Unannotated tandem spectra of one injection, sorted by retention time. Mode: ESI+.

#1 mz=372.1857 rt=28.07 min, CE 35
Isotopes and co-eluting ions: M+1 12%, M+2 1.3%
strong (>30%): 294.8696 354.8233
medium (5-30%): 114.8658 192.9417 222.8310 258.7441 354.1520
weak (<5%): 132.9579 210.1292 353.2874

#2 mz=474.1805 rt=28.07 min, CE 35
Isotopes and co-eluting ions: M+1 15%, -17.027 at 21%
strong (>30%): 276.8602 392.8878 410.9137 456.2911
medium (5-30%): 231.0993 248.8976 331.2208 374.9349 410.3004 457.1010

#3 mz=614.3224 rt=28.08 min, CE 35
strong (>30%): 281.2767 286.9371 323.1719 409.4402 436.8619 442.9075 482.3241 557.0003 576.0115 596.2264

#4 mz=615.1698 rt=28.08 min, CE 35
strong (>30%): 365.3801 379.0344 412.4771 413.0951 437.3406 452.3803 482.9604 496.9750 596.2801 597.4716

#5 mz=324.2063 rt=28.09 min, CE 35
strong (>30%): 268.1583
weak (<5%): 212.1404

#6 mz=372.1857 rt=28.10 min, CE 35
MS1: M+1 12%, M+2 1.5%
strong (>30%): 294.9995 354.8235
medium (5-30%): 115.0073 192.8116 222.9608 258.2559 258.9595 294.3185 354.1211
weak (<5%): 162.9763

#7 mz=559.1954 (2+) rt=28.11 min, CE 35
strong (>30%): 382.0809 409.1254 492.9424 763.1115
medium (5-30%): 316.0829 352.1756 408.4399 448.0796 541.1735 762.4001

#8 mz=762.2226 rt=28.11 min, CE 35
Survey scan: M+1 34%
strong (>30%): 378.1140 407.8865 540.1143
medium (5-30%): 318.1405 345.1952 630.2941 672.3176 729.0609 730.2154
weak (<5%): 429.5015

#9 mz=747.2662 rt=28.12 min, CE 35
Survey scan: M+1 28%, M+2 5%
strong (>30%): 288.2987 513.8969 558.4238 570.5395 615.7786 637.0919 694.2261 730.0613
medium (5-30%): 258.9194 585.0703

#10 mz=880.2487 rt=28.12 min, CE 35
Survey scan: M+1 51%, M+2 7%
strong (>30%): 557.4897 657.2517 700.5941 708.5345 817.1955 849.1799
medium (5-30%): 325.0982 366.0679 836.7686

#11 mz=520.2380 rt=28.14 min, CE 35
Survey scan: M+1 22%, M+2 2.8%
strong (>30%): 166.0082
medium (5-30%): 298.0886

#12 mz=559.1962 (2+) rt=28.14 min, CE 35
strong (>30%): 381.9941 409.0753 493.0136 763.0380
medium (5-30%): 294.9666 315.9031 448.1753 541.2813 630.9899 762.2042

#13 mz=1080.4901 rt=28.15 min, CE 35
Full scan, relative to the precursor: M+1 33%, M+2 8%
strong (>30%): 797.2043

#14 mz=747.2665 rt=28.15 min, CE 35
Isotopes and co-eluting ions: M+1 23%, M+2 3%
strong (>30%): 218.9917 572.3732 585.1416 712.8386 726.0240 730.4565
medium (5-30%): 526.3054 555.3122 621.0914 632.3745

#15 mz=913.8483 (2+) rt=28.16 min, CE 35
strong (>30%): 735.3572 896.3427 897.1310
medium (5-30%): 705.2426 841.0615 849.8015 866.2454 1324.3438 1513.6659 1681.4211

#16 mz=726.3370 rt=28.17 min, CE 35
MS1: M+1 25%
strong (>30%): 564.3885 584.0168 608.1970 644.9781
medium (5-30%): 460.1636 504.2855 664.5429 708.5598

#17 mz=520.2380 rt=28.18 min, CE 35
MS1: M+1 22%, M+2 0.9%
strong (>30%): 165.9986
medium (5-30%): 298.0316

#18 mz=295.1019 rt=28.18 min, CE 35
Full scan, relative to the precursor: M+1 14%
strong (>30%): 96.9858 114.9001 132.9508 145.0490 241.0134 258.9632 277.1064
medium (5-30%): 169.1162 174.9805 217.0240

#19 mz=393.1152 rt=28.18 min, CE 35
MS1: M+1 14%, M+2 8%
strong (>30%): 261.1019 375.1581 377.3247
medium (5-30%): 229.0317 229.8811 259.9318 278.8005 332.9637 369.8599 373.9755

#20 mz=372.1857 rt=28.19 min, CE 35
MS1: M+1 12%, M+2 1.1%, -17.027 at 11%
strong (>30%): 294.7812 295.9245 355.0363 355.9193
medium (5-30%): 172.1574 210.1070 223.9461 259.9963 338.2327 354.0068

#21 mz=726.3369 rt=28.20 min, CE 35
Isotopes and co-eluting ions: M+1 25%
strong (>30%): 469.3093 594.1986 648.3849 713.3342
medium (5-30%): 564.1984 607.2966

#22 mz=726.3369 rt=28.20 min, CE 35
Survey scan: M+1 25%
strong (>30%): 364.2935 434.2353 550.2839 594.4626 614.3633
medium (5-30%): 367.2271 448.2859 628.4068 646.2794 709.6277

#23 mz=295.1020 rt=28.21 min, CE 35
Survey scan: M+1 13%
strong (>30%): 97.0003 114.9674 132.9602 144.9942 240.9969 259.0815 277.1174
medium (5-30%): 127.0183 174.9830 205.1313

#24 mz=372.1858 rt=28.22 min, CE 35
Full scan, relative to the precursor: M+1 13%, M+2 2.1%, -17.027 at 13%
strong (>30%): 295.9758
medium (5-30%): 171.9500 222.7579 294.7532 313.0667 325.6968 327.2919 356.3427 358.3260 363.7326

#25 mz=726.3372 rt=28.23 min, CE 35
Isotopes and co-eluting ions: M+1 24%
strong (>30%): 504.0841 545.3709 550.2094 595.4247 659.9868 710.3513
medium (5-30%): 479.2234 505.1323 510.2393 524.2440

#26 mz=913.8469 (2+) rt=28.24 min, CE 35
strong (>30%): 735.5807 897.0453
medium (5-30%): 700.8214 726.0124 769.9650 791.8515 840.4760 841.6860 849.7617 1681.6819

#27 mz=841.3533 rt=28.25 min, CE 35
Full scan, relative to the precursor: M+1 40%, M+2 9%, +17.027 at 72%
strong (>30%): 709.2623
medium (5-30%): 379.2756 442.0258 577.3173 679.4045 712.2856 713.8472 751.4193 818.3049 823.2360

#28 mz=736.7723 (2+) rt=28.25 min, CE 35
strong (>30%): 382.2647 559.1897 801.2168
medium (5-30%): 267.1360 380.3088 435.1099 492.8857 716.2211 718.5084 985.0349

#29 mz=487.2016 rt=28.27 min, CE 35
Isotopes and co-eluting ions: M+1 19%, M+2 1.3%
strong (>30%): 382.7314
medium (5-30%): 316.3333 325.2277 358.2278 382.0525 423.9361 430.6507 442.3206 468.4694 469.3062

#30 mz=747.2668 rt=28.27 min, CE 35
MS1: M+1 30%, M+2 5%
strong (>30%): 349.0856 482.4477 714.0153
medium (5-30%): 374.9370 517.4063 629.3380 703.3239 711.5771 728.5395 729.4873

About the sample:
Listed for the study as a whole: Petroselinum crispum, blank sample
MS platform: LTQ-FT (Thermo Fisher Scientific)
Run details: cultivar: Paramount; treatment: cultivation shelf grown; tissue: shoot
Title: LC-MS analysis of parsley
